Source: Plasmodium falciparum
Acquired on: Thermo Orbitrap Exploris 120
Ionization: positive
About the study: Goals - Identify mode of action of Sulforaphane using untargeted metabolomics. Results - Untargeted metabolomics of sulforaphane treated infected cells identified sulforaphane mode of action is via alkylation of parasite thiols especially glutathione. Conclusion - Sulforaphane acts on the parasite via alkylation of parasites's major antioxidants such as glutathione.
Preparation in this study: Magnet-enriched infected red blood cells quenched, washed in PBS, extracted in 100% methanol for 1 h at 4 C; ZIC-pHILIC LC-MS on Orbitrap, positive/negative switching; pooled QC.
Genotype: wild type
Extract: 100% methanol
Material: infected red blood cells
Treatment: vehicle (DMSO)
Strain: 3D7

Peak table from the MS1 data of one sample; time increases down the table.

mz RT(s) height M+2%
266.658 870 4.4e5 -
776.613 870 3.4e5 -
854.093 870 3.2e5 -
713.475 870 3.1e5 -
514.700 870 2.4e5 -
232.842 871 6.2e5 -
676.657 871 4.6e5 -
314.788 872 1.5e6 -
214.647 872 6.5e5 -
493.307 872 5.1e5 -
713.559 872 2.5e5 -
368.243 872 2.4e5 -
779.428 872 2.3e5 -
412.193 873 3.7e5 -
96.928 874 9.7e5 -
651.373 874 4.1e5 -
360.236 874 3.3e5 -
251.175 874 3.1e5 -
678.655 874 3.1e5 -
376.788 875 3.8e5 -
243.981 877 4.8e5 -
576.700 877 3.4e5 -
229.652 877 3.2e5 -
205.155 877 3.0e5 -
640.699 878 2.7e5 -
359.739 879 1.8e6 -
180.105 880 3.7e5 -
252.049 880 2.9e5 -
779.610 880 2.5e5 -
179.630 881 1.2e6 -
638.701 881 4.7e5 -
243.158 881 2.7e5 -
679.549 882 2.6e5 -
252.049 883 3.0e5 -
185.128 884 1.9e6 -
131.118 885 1.2e6 -
106.086 888 9.3e5 -
207.639 888 3.4e5 -
340.277 888 2.6e5 -
236.150 888 2.5e5 -
75.502 889 1.7e6 -
340.273 890 4.0e5 -
340.246 891 5.6e5 -
225.132 891 4.1e5 -
298.814 891 3.9e5 -
227.168 891 3.2e5 -
188.176 891 3.0e5 -
232.040 891 2.4e5 -
72.044 892 7.2e5 -
180.105 892 4.3e5 -
227.183 893 2.9e5 -
277.158 893 2.8e5 -
679.550 893 2.6e5 -
133.133 893 6.1e5 -
413.790 893 4.9e5 -
247.658 893 3.4e5 -
526.373 893 3.0e5 -
74.096 894 2.5e6 -
118.123 894 1.6e6 -
309.166 894 8.8e5 -
146.165 894 8.0e5 -
90.055 894 4.7e5 -
347.122 894 2.4e5 -
160.901 896 3.6e5 -
189.160 897 1.2e6 -
340.247 897 4.5e5 -
89.107 898 8.6e5 -
461.139 898 3.2e5 -
386.232 898 2.6e5 -
351.752 899 4.0e5 -
180.105 900 4.2e5 -
118.123 901 1.5e6 -
167.089 901 2.7e5 -
724.570 902 1.9e6 -
75.502 902 1.6e6 -
418.291 902 1.5e6 -
701.494 903 2.2e6 11
252.163 903 1.8e6 -
298.187 903 1.2e6 -
189.153 903 2.8e5 -
227.169 903 2.4e5 -
351.251 904 9.3e5 -
475.326 905 2.5e6 4
130.086 905 8.3e5 -
189.165 905 5.2e5 -
117.139 906 7.1e5 -
145.133 907 4.6e5 -
190.157 907 4.4e5 -
556.443 907 2.9e5 -
475.873 907 2.7e5 -
72.081 908 2.2e6 -
105.104 908 3.4e5 -
189.164 909 3.8e5 -
88.112 909 2.9e5 -
72.044 911 8.4e5 -
194.085 911 2.4e5 -
337.899 913 1.5e6 -
342.855 913 3.8e5 -
432.307 914 1.8e6 -
75.502 914 1.2e6 -
100.112 914 6.3e5 -
133.097 915 9.3e5 -
72.044 915 8.8e5 -
600.405 915 6.6e5 -
239.149 915 3.7e5 -
227.169 915 2.9e5 -
123.040 916 3.4e5 -
118.086 917 2.5e6 -
272.233 917 9.7e5 -
419.295 917 3.3e5 -
72.081 917 1.8e6 -
212.088 918 2.9e5 -
75.502 919 1.0e6 -
234.077 919 9.7e5 -
310.075 919 4.3e5 -
180.105 919 4.0e5 -
300.265 919 3.7e5 -
344.185 919 3.2e5 -
116.071 920 1.9e6 -
115.087 920 8.4e5 -
113.107 920 6.4e5 -
395.215 920 3.3e5 -
227.168 920 2.6e5 -
70.065 920 2.3e5 -
374.237 923 2.2e6 -
75.502 923 9.7e5 -
72.044 924 6.6e5 -
262.888 927 1.1e6 -
514.859 927 8.2e5 -
519.814 927 3.7e5 -
274.959 927 3.2e5 -
284.870 927 2.9e5 -
74.096 928 2.3e6 -
161.128 930 5.2e5 -
74.096 931 2.3e6 -
118.086 931 2.3e6 -
100.112 931 4.7e5 -
194.084 933 2.8e5 -
72.081 934 1.1e6 -
74.096 938 2.2e6 -
72.081 940 1.3e6 -
310.075 940 3.0e5 -
189.134 940 3.2e5 -
169.095 946 4.7e5 -
315.188 947 3.4e5 -
102.091 947 3.2e5 -
191.077 947 2.4e5 -
84.081 948 2.3e6 -
129.102 948 4.5e5 -
293.218 948 4.1e5 -
212.088 948 2.9e5 -
434.199 949 1.4e6 8
189.135 949 6.3e5 -
148.110 949 3.0e5 -
210.109 949 2.3e5 -
147.109 950 3.0e5 -
72.081 952 1.1e6 -
194.084 952 2.5e5 -
250.051 954 6.9e5 -
166.089 960 1.9e6 -
118.086 960 1.9e6 -
147.113 966 8.4e5 -
72.044 966 4.9e5 -
212.090 968 2.8e5 -
166.089 970 2.1e6 -
89.071 970 1.5e6 -
72.081 970 1.4e6 -
280.121 970 2.7e5 -
118.086 971 2.3e6 -
100.112 972 5.2e5 -
212.088 974 3.1e5 -
171.113 977 1.5e6 -
118.086 977 2.2e6 -
97.991 979 2.5e5 -
118.086 982 2.4e6 -
171.113 982 1.6e6 -
104.071 985 1.2e6 -
166.089 986 2.0e6 -
118.086 987 2.4e6 -
72.081 987 1.4e6 -
115.123 988 5.4e5 -
72.081 990 1.4e6 -
212.088 990 5.0e5 -
418.291 991 1.4e6 -
102.055 994 9.0e5 -
70.065 994 2.8e5 -
123.055 995 1.6e6 -
118.086 998 2.5e6 -
175.115 998 9.7e5 -
388.203 999 6.7e5 -
175.112 999 6.3e5 -
175.127 999 4.7e5 -
177.123 1000 5.5e5 -
197.101 1000 4.8e5 -
116.071 1001 1.1e6 -
130.097 1001 9.6e5 -
349.231 1001 1.8e6 -
214.100 1001 4.8e5 -
433.310 1001 4.6e5 -
371.212 1001 3.4e5 -
